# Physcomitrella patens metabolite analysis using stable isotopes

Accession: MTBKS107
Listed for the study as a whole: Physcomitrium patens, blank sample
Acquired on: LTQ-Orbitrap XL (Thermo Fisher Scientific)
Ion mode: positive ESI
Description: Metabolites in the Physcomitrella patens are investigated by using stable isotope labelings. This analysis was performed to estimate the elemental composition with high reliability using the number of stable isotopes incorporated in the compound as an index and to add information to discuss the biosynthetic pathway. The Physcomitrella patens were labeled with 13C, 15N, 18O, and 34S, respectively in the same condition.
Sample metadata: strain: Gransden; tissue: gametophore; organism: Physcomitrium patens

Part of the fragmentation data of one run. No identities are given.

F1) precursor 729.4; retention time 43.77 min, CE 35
**+++ [> 30 %]** 549.5, 567.4, 711.4
**++ [5–30 %]** 215.1, 361.3, 431.9, 435.2, 453.3, 475.4, 504.9, 511.5, 521.5, 566.3, 584.1, 587.3, 588.3, 599.5, 675.6, 683.2, 686.4, 692.5, 693.5, 710.3, 720.5
**+ [≤ 5 %]** 423.5, 429.2, 505.5, 585.1

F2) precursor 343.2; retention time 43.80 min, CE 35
**+++ [> 30 %]** 163.0, 221.1, 263.1, 287.2, 325.2
**++ [5–30 %]** 135.1, 145.1, 151.1, 159.2, 161.2, 165.2, 181.1, 203.2, 207.2, 209.2, 222.1, 223.2, 233.2, 237.2, 243.2, 251.2, 264.1, 269.3, 286.2, 297.2, 307.3, 324.4, 326.3

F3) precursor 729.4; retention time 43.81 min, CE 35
**+++ [> 30 %]** 549.3, 567.4, 710.4, 711.5
**++ [5–30 %]** 435.2, 451.2, 453.4, 457.5, 475.5, 511.5, 517.7, 531.2, 566.8, 575.4, 584.3, 585.4, 587.6, 591.8, 613.3, 647.9, 658.8, 675.4, 676.5, 685.4, 692.9, 693.8, 712.5
**+ [≤ 5 %]** 583.1

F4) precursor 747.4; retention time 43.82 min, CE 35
**+++ [> 30 %]** 452.3, 465.3, 521.3, 522.1, 585.5, 676.0, 711.0, 728.3, 729.2
**++ [5–30 %]** 422.2, 451.2, 453.3, 463.5, 466.3, 493.2, 538.3, 547.7, 548.9, 561.4, 566.4, 575.4, 584.6, 600.4, 601.6, 602.4, 628.9, 715.3, 738.2

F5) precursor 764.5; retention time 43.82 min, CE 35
**+++ [> 30 %]** 601.1, 633.3, 745.4, 746.2
**++ [5–30 %]** 275.5, 295.1, 299.4, 345.3, 374.6, 470.2, 485.1, 519.2, 527.5, 542.7, 555.2, 565.6, 579.4, 583.7, 595.4, 597.7, 603.4, 659.0, 685.6, 700.3, 726.1, 731.0, 732.3, 740.8

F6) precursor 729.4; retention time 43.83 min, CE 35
**+++ [> 30 %]** 550.3, 559.1, 567.5, 568.4, 711.5, 712.4
**++ [5–30 %]** 299.2, 301.4, 392.5, 401.3, 409.3, 413.2, 421.4, 429.3, 436.2, 458.7, 474.4, 505.0, 515.3, 518.3, 549.4, 589.5, 596.5, 627.6, 629.3, 676.0, 688.7, 694.2

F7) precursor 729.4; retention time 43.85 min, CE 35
**+++ [> 30 %]** 567.5, 711.5
**++ [5–30 %]** 293.2, 375.7, 377.3, 379.7, 389.7, 403.1, 419.3, 441.2, 475.3, 549.1, 565.8, 566.8, 583.0, 584.3, 588.7, 609.0, 629.5, 630.6, 631.5, 647.1, 649.4, 663.7, 683.2, 693.4, 710.2, 710.8

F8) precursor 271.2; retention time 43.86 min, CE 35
**+++ [> 30 %]** 161.2, 175.2, 189.2, 215.2
**++ [5–30 %]** 95.1, 105.1, 109.2, 119.0, 121.1, 133.1, 135.2, 147.1, 149.1, 163.1, 177.3, 187.1, 201.2, 229.3, 243.1, 253.1
**+ [≤ 5 %]** 81.1, 107.1, 123.2, 173.2

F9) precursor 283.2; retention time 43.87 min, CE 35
**+++ [> 30 %]** 265.2
**++ [5–30 %]** 109.0, 119.1, 121.1, 123.2, 135.1, 145.1, 147.0, 157.2, 159.2, 161.2, 171.1, 173.2, 175.3, 185.1, 187.3, 195.1, 199.1, 209.2, 213.3, 223.2, 225.2, 227.2, 237.1, 239.2, 241.3, 255.3, 267.1

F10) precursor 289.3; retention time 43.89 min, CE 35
**+++ [> 30 %]** 271.2
**++ [5–30 %]** 189.2, 207.2

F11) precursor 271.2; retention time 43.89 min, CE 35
**+++ [> 30 %]** 161.1, 175.2, 189.2, 215.1
**++ [5–30 %]** 95.2, 109.1, 119.1, 121.1, 123.2, 133.1, 135.1, 147.1, 149.1, 163.2, 173.2, 177.2, 187.1, 201.2, 229.2, 253.2
**+ [≤ 5 %]** 105.0, 107.1, 243.3

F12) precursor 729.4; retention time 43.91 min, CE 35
**+++ [> 30 %]** 567.3, 710.4, 711.5
**++ [5–30 %]** 267.1, 333.4, 369.1, 375.3, 423.4, 453.2, 482.9, 489.4, 515.8, 524.2, 539.5, 549.3, 553.5, 555.6, 566.5, 584.2, 590.6, 623.2, 642.7, 647.9, 683.2, 688.0, 693.7, 697.3
**+ [≤ 5 %]** 684.3

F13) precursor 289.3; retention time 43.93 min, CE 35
**+++ [> 30 %]** 271.2
**++ [5–30 %]** 189.2, 207.1

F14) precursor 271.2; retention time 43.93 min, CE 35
**+++ [> 30 %]** 161.1, 175.1, 189.2, 215.2
**++ [5–30 %]** 95.1, 109.2, 119.1, 121.2, 123.1, 133.1, 135.2, 147.2, 149.2, 163.3, 173.2, 177.2, 187.2, 201.2, 229.2, 243.3, 253.1
**+ [≤ 5 %]** 107.1, 159.2

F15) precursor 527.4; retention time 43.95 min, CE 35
**+++ [> 30 %]** 435.4, 509.3
**++ [5–30 %]** 417.4, 453.4, 491.4, 499.4
**+ [≤ 5 %]** 351.3

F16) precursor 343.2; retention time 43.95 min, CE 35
**+++ [> 30 %]** 221.1, 263.3, 325.2
**++ [5–30 %]** 135.1, 145.2, 151.2, 163.1, 165.1, 181.1, 185.3, 189.2, 203.2, 207.2, 209.2, 223.2, 233.3, 241.2, 243.2, 251.2, 259.1, 269.2, 286.4, 287.3, 297.2, 299.2, 307.2
**+ [≤ 5 %]** 147.1, 279.3

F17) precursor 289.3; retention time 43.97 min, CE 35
**+++ [> 30 %]** 271.2
**++ [5–30 %]** 189.2, 207.1

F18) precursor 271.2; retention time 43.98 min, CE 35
**+++ [> 30 %]** 161.1, 175.1, 189.2, 215.1
**++ [5–30 %]** 95.1, 109.1, 121.1, 133.2, 135.1, 147.2, 149.2, 163.2, 173.1, 177.3, 187.1, 201.2, 229.3, 243.1, 253.1
**+ [≤ 5 %]** 105.1, 119.1, 123.2

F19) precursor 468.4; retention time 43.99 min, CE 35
**+++ [> 30 %]** 368.4
**++ [5–30 %]** 311.3, 328.3

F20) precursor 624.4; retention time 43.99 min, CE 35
**+++ [> 30 %]** 184.1
**++ [5–30 %]** 606.5
**+ [≤ 5 %]** 605.7

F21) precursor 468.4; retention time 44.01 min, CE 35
**+++ [> 30 %]** 368.4
**++ [5–30 %]** 311.4, 328.3, 369.4
**+ [≤ 5 %]** 312.5

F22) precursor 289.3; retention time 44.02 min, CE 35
**+++ [> 30 %]** 271.2
**++ [5–30 %]** 189.1
**+ [≤ 5 %]** 207.1

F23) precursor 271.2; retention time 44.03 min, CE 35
**+++ [> 30 %]** 161.2, 175.2, 189.1, 201.2, 215.2
**++ [5–30 %]** 95.1, 105.1, 107.1, 109.0, 119.1, 121.2, 133.1, 135.2, 147.1, 149.1, 163.1, 173.3, 177.2, 187.2, 229.2, 243.3, 253.2
**+ [≤ 5 %]** 123.1

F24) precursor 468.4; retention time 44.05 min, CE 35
**+++ [> 30 %]** 368.4
**++ [5–30 %]** 311.4, 328.3, 369.4
**+ [≤ 5 %]** 312.4, 412.4

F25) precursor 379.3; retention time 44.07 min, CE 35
**+++ [> 30 %]** 287.2
**++ [5–30 %]** 189.2, 203.2, 245.3, 259.3, 269.3, 361.3

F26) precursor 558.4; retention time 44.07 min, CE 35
**+++ [> 30 %]** 287.1, 379.3, 523.3, 540.0, 540.9
**++ [5–30 %]** 269.3, 361.3, 522.7
**+ [≤ 5 %]** 505.1

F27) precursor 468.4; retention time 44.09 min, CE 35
**+++ [> 30 %]** 368.4
**++ [5–30 %]** 311.3, 328.3, 369.4
**+ [≤ 5 %]** 312.5, 412.4

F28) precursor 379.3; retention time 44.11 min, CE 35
**+++ [> 30 %]** 287.2
**++ [5–30 %]** 189.2, 203.2, 259.3, 269.3, 361.3
**+ [≤ 5 %]** 245.3

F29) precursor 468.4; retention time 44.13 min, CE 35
**+++ [> 30 %]** 368.4
**++ [5–30 %]** 311.3, 328.3, 369.4
**+ [≤ 5 %]** 312.4

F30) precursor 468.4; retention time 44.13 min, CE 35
**+++ [> 30 %]** 368.4, 369.4
**++ [5–30 %]** 311.4, 312.3, 328.3, 329.4
**+ [≤ 5 %]** 412.3, 413.3

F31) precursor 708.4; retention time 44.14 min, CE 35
**+++ [> 30 %]** 355.2, 395.3, 499.1, 539.2, 639.3
**++ [5–30 %]** 229.2, 365.3, 366.5, 371.3, 373.2, 477.4, 481.3, 509.6, 517.1, 563.0, 621.3, 638.6, 655.3, 663.3, 672.4, 689.5, 690.4
**+ [≤ 5 %]** 327.3, 620.6

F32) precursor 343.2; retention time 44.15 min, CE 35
**+++ [> 30 %]** 221.1, 263.3, 325.4
**++ [5–30 %]** 119.0, 135.2, 145.1, 147.2, 151.2, 161.2, 163.1, 165.1, 181.1, 189.2, 203.3, 207.1, 209.3, 223.2, 233.2, 237.2, 241.2, 243.2, 251.3, 265.2, 269.2, 286.3, 287.3, 307.2, 324.8

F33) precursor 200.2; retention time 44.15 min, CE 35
**+++ [> 30 %]** 88.0, 89.0, 102.1, 103.1
**++ [5–30 %]** 71.1, 72.1, 74.0, 75.1, 100.1, 116.1, 117.1, 130.2, 131.1, 144.4, 145.2, 159.1
**+ [≤ 5 %]** 81.1, 86.1, 97.1, 101.3, 164.1

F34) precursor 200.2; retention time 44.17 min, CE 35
**+++ [> 30 %]** 88.1, 102.1, 116.1
**++ [5–30 %]** 71.1, 74.0, 89.1, 100.1, 103.2, 130.1, 144.1
**+ [≤ 5 %]** 85.0, 158.2

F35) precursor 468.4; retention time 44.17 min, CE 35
**+++ [> 30 %]** 368.4
**++ [5–30 %]** 311.4, 328.5
**+ [≤ 5 %]** 412.4

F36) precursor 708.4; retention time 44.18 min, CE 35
**+++ [> 30 %]** 355.3, 365.2, 395.3, 499.3, 539.2, 639.2
**++ [5–30 %]** 229.3, 245.3, 327.3, 367.3, 371.4, 411.4, 477.2, 494.6, 510.2, 516.7, 563.0, 621.1, 638.4, 663.3, 689.5, 690.4
**+ [≤ 5 %]** 347.3, 366.3, 509.4, 523.3, 672.1

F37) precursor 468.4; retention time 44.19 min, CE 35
**+++ [> 30 %]** 368.4, 369.3
**++ [5–30 %]** 311.3, 312.4, 328.3, 329.4, 413.4, 451.3
**+ [≤ 5 %]** 367.8

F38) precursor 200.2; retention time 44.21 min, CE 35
**+++ [> 30 %]** 88.0, 102.1, 116.1
**++ [5–30 %]** 71.0, 74.0, 100.0, 130.1, 144.2
**+ [≤ 5 %]** 83.1, 86.1, 89.1

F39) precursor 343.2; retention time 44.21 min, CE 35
**+++ [> 30 %]** 221.1, 263.2, 325.2
**++ [5–30 %]** 135.2, 145.2, 151.2, 159.2, 161.1, 163.1, 165.1, 173.2, 181.1, 191.2, 203.3, 207.2, 209.2, 223.2, 233.2, 237.2, 243.2, 251.1, 259.2, 265.3, 269.3, 286.2, 287.2, 307.3
**+ [≤ 5 %]** 189.2

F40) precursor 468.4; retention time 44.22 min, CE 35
**+++ [> 30 %]** 368.3
**++ [5–30 %]** 311.4, 328.4, 450.1
**+ [≤ 5 %]** 412.4

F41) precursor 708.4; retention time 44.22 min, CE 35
**+++ [> 30 %]** 229.2, 355.3, 365.3, 395.2, 499.2, 539.2, 639.1
**++ [5–30 %]** 327.3, 347.3, 366.0, 367.2, 411.2, 477.4, 517.2, 521.4, 563.0, 621.6, 630.7, 655.2, 663.3, 672.5, 689.5, 690.5
**+ [≤ 5 %]** 311.4, 508.2, 509.2, 545.4, 649.2

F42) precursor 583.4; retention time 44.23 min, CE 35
**+++ [> 30 %]** 491.3, 565.4
**++ [5–30 %]** 221.2, 361.3, 375.4, 377.3, 379.2, 425.5, 443.4, 445.3, 523.5, 547.5
**+ [≤ 5 %]** 269.2, 281.2, 351.4, 357.4, 363.3, 371.2, 431.3, 477.2

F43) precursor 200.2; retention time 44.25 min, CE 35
**+++ [> 30 %]** 88.1, 102.1
**++ [5–30 %]** 71.0, 74.0, 89.0, 103.0, 116.1, 130.2, 144.2

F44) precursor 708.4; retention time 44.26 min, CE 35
**+++ [> 30 %]** 229.2, 355.3, 395.4, 499.2, 539.2, 639.1
**++ [5–30 %]** 365.3, 367.2, 373.5, 450.3, 477.3, 481.4, 508.4, 510.3, 517.0, 521.4, 523.3, 527.3, 545.5, 562.5, 563.1, 662.3, 663.1, 672.0, 672.8, 690.1
**+ [≤ 5 %]** 429.1, 621.1

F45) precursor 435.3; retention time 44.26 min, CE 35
**+++ [> 30 %]** 221.1, 286.2, 417.3
**++ [5–30 %]** 165.2, 183.2, 191.1, 195.1, 197.2, 203.2, 207.2, 209.2, 211.2, 227.2, 237.2, 255.2, 271.1, 285.1, 343.3, 355.3, 377.4, 379.4, 399.3
**+ [≤ 5 %]** 157.0, 169.2, 185.2, 225.0, 312.4, 365.2

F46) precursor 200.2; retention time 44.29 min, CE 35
**+++ [> 30 %]** 88.0, 102.0, 116.1
**++ [5–30 %]** 70.9, 74.1, 83.0, 89.0, 130.1, 144.3
**+ [≤ 5 %]** 100.1, 103.1

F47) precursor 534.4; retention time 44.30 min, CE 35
**+++ [> 30 %]** 355.0, 516.7
**++ [5–30 %]** 263.2, 337.2, 339.2, 499.3, 515.8

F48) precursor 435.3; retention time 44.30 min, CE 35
**+++ [> 30 %]** 221.2, 286.3, 417.3
**++ [5–30 %]** 165.1, 183.2, 195.2, 197.2, 203.2, 209.3, 227.1, 237.2, 255.2, 271.3, 277.2, 285.2, 343.3, 355.4, 377.2, 379.3, 399.3
**+ [≤ 5 %]** 157.3, 169.2, 191.2, 207.0, 233.2, 312.3

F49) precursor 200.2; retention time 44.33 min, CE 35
**+++ [> 30 %]** 88.0, 102.1, 116.1
**++ [5–30 %]** 70.9, 74.1, 83.0, 89.2, 100.1, 130.1, 144.2
**+ [≤ 5 %]** 103.1

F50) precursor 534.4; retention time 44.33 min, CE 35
**+++ [> 30 %]** 355.0, 516.2, 516.9
**++ [5–30 %]** 263.3, 337.4, 339.3, 499.3, 524.9
**+ [≤ 5 %]** 245.3

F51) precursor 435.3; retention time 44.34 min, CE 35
**+++ [> 30 %]** 286.2, 417.2
**++ [5–30 %]** 153.2, 169.2, 183.2, 197.1, 203.2, 207.2, 209.3, 221.2, 227.1, 237.2, 255.3, 271.2, 277.2, 285.2, 343.3, 355.3, 359.4, 379.3, 399.3
**+ [≤ 5 %]** 145.0, 181.1, 191.1, 195.2, 233.2, 300.3, 377.4
